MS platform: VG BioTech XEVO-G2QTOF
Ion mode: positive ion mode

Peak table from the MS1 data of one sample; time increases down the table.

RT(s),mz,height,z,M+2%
616,449.118,1.4e2,-,-
616,178.992,1.4e2,-,-
616,132.531,1.3e2,-,-
616,255.235,3.0e2,-,-
616,153.127,1.9e2,-,-
617,153.135,1.6e2,-,-
617,279.232,1.5e2,-,-
617,251.136,1.3e2,-,-
617,388.392,1.3e2,-,-
617,130.051,2.1e2,-,-
617,243.882,1.5e2,-,-
618,284.265,2.2e2,-,-
618,156.986,1.8e2,-,-
618,140.992,1.7e2,-,-
618,182.962,2.8e2,-,-
618,156.994,1.9e2,-,-
618,143.958,1.5e2,-,-
618,121.066,1.5e2,-,-
618,449.113,1.3e2,-,-
618,95.086,1.3e2,-,-
618,171.147,1.4e2,-,-
619,297.244,1.4e2,-,-
619,113.020,1.6e2,-,-
619,281.249,1.4e2,-,-
619,142.991,1.5e2,-,-
619,158.960,1.4e2,-,-
619,267.272,2.0e2,-,-
620,284.914,2.1e2,-,-
620,121.063,1.8e2,-,-
620,138.053,1.7e2,-,-
620,140.996,3.0e2,-,-
620,149.931,2.7e2,-,-
620,268.083,2.0e2,-,-
620,106.084,1.3e2,-,-
621,156.990,2.4e2,-,-
621,256.917,1.7e2,-,-
621,381.079,1.6e2,-,-
621,110.019,1.5e2,-,-
621,256.921,1.4e2,-,-
622,213.188,2.0e2,-,-
